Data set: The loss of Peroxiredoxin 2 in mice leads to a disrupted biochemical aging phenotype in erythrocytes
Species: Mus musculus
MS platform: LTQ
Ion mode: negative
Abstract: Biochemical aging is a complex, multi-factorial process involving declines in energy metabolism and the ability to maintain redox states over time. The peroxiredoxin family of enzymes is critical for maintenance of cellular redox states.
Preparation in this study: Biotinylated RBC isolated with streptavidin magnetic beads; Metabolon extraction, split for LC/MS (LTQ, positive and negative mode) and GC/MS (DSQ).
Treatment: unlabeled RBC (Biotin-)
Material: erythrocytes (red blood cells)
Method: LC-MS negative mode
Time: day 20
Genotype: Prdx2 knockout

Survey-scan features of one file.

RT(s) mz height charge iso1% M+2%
288 525.3 2.1e3 - - -
288 456.7 1.9e3 - - -
288 342.5 1.7e3 - - -
288 382.3 1.6e3 - - -
288 589.4 1.3e3 - - -
288 377.5 1.3e3 - - -
288 309.1 2.8e3 - - -
288 623.6 2.0e3 - - -
288 396.2 1.9e3 - - -
288 475.7 1.7e3 - - -
288 565.2 1.6e3 - - -
288 614.7 1.5e3 - - -
288 597.7 1.5e3 - - -
288 832.3 1.5e3 - - -
288 371.9 1.5e3 - - -
288 495.1 1.4e3 - - -
289 274.2 3.0e3 - - -
289 429.0 2.6e3 - - -
289 417.7 2.4e3 - - -
289 420.8 2.2e3 - - -
289 617.4 1.9e3 - - -
289 606.2 1.8e3 - - -
289 441.6 3.7e3 - - -
289 372.6 3.2e3 - - -
289 208.2 3.1e3 - - -
289 476.7 2.8e3 - - -
289 442.9 2.3e3 - - -
289 413.2 2.0e3 - - -
289 464.1 1.9e3 - - -
289 435.0 1.8e3 - - -
289 357.7 1.7e3 - - -
289 502.7 1.6e3 - - -
289 432.6 1.5e3 - - -
289 545.4 1.4e3 - - -
289 728.5 1.3e3 - - -
290 380.0 5.8e3 - - -
290 394.7 2.6e3 - - -
290 142.2 2.1e3 - - -
290 681.6 1.9e3 - - -
290 539.5 1.7e3 - - -
290 336.8 1.5e3 - - -
290 581.2 1.5e3 - - -
290 583.5 1.3e3 - - -
290 440.5 5.8e3 - - -
290 328.4 4.6e3 - - -
290 524.6 3.1e3 - - -
290 381.3 2.6e3 - - -
290 670.8 2.2e3 - - -
290 473.5 2.0e3 - - -
290 430.1 1.7e3 - - -
290 563.7 1.7e3 - - -
290 444.9 1.6e3 - - -
290 299.3 1.4e4 1 31 -
290 440.8 4.1e3 - - -
290 623.2 1.8e3 - - -
290 460.5 1.8e3 - - -
290 359.0 1.5e3 - - -
290 260.2 1.5e3 - - -
290 347.1 1.4e3 - - -
291 266.4 7.0e3 - - -
291 265.4 3.8e3 - - -
291 373.0 3.3e3 - - -
291 218.1 2.8e3 - - -
291 484.5 2.7e3 - - -
291 454.8 2.1e3 - - -
291 517.7 1.9e3 - - -
291 466.6 1.9e3 - - -
291 648.2 1.7e3 - - -
291 541.3 1.6e3 - - -
291 402.6 1.5e3 - - -
291 731.4 1.4e3 - - -
291 661.8 1.3e3 - - -
291 312.5 8.8e3 - - -
291 400.2 2.7e3 - - -
291 348.6 2.5e3 - - -
291 410.6 1.8e3 - - -
291 479.7 1.8e3 - - -
291 520.3 1.7e3 - - -
291 607.7 1.7e3 - - -
291 478.6 1.6e3 - - -
291 771.2 1.5e3 - - -
291 385.4 1.4e3 - - -
292 344.5 1.2e4 - - -
292 345.5 1.1e4 1 17 -
292 238.1 8.4e3 - - -
292 343.5 6.1e3 - - -
292 418.3 4.9e3 - - -
292 342.5 4.6e3 - - -
292 341.4 4.6e3 - - -
292 338.4 3.2e3 - - -
292 396.0 2.6e3 - - -
292 428.4 2.4e3 - - -
292 490.5 1.9e3 - - -
292 514.5 1.7e3 - - -
292 367.7 1.6e3 - - -
292 431.5 1.4e3 - - -
292 546.0 1.4e3 - - -
292 339.4 2.9e3 - - -
292 449.0 2.7e3 - - -
292 340.7 2.6e3 - - -
292 446.4 2.4e3 - - -
292 572.3 2.2e3 - - -
292 310.2 2.2e3 - - -
292 389.3 1.8e3 - - -
292 458.3 1.6e3 - - -
292 874.4 1.6e3 - - -
292 530.4 1.5e3 - - -
292 543.6 1.4e3 - - -
293 356.7 7.7e3 - - -
293 273.1 2.9e3 - - -
293 249.3 2.6e3 - - -
293 506.9 2.0e3 - - -
293 321.5 1.9e3 - - -
293 846.2 1.8e3 - - -
293 878.3 1.7e3 - - -
293 306.2 1.6e3 - - -
293 480.6 1.5e3 - - -
293 467.5 1.4e3 - - -
293 538.2 2.2e3 - - -
293 436.4 1.8e3 - - -
293 482.7 1.7e3 - - -
294 122.4 1.3e4 - - -
294 516.2 6.2e3 - - -
294 392.4 2.6e3 - - -
294 322.9 1.8e3 - - -
294 487.1 1.8e3 - - -
294 465.3 1.6e3 - - -
294 659.7 1.6e3 - - -
294 494.4 1.4e3 - - -
294 445.1 1.4e3 - - -
294 298.3 3.2e3 - - -
294 685.0 2.6e3 - - -
294 417.3 2.5e3 - - -
294 384.9 2.3e3 - - -
294 365.4 2.3e3 - - -
294 352.4 2.1e3 - - -
294 542.2 2.0e3 - - -
294 387.7 1.8e3 - - -
294 248.3 1.7e3 - - -
294 573.8 1.6e3 - - -
294 442.3 1.6e3 - - -
294 365.2 2.6e3 - - -
294 262.2 2.3e3 - - -
294 555.7 2.0e3 - - -
294 368.9 1.7e3 - - -
294 636.2 1.7e3 - - -
294 479.1 1.6e3 - - -
294 488.9 1.6e3 - - -
294 561.3 1.5e3 - - -
295 228.4 9.6e3 - - -
295 144.3 8.3e3 - - -
295 325.2 6.0e3 - - -
295 316.7 5.0e3 - - -
295 546.6 2.8e3 - - -
295 463.5 2.4e3 - - -
295 379.1 2.3e3 - - -
295 448.3 2.2e3 - - -
295 540.3 2.0e3 - - -
295 361.9 1.9e3 - - -
295 656.6 1.8e3 - - -
295 571.4 1.6e3 - - -
295 752.9 1.5e3 - - -
295 685.3 7.7e3 1 19 -
295 234.3 7.5e3 - - -
295 424.7 7.5e3 1 22 -
295 215.2 7.5e3 - - -
295 372.2 5.9e3 - - -
295 303.3 5.5e3 - - -
295 462.5 4.4e3 - - -
295 469.7 3.8e3 - - -
295 414.0 3.7e3 - - -
295 456.9 3.4e3 - - -
295 302.0 3.4e3 - - -
295 384.6 3.4e3 - - -
295 582.5 3.4e3 - - -
295 446.9 3.3e3 - - -
295 606.0 3.1e3 - - -
295 854.3 3.0e3 - - -
295 572.5 2.9e3 - - -
295 493.1 2.8e3 - - -
295 639.1 2.6e3 - - -
295 651.3 2.5e3 - - -
295 750.6 2.4e3 1 62 -
295 500.2 2.4e3 - - -
295 690.5 2.3e3 - - -
295 576.5 2.3e3 - - -
295 544.6 1.6e3 - - -
296 380.2 1.2e4 - - -
296 252.0 8.5e3 - - -
296 392.7 5.2e3 - - -
296 560.1 4.9e3 - - -
296 287.2 4.2e3 - - -
296 520.8 4.0e3 - - -
296 722.1 3.5e3 - - -
296 408.8 3.5e3 - - -
296 398.5 3.5e3 - - -
296 347.6 3.4e3 - - -
296 446.2 3.2e3 - - -
296 427.3 3.2e3 - - -
296 458.5 3.1e3 - - -
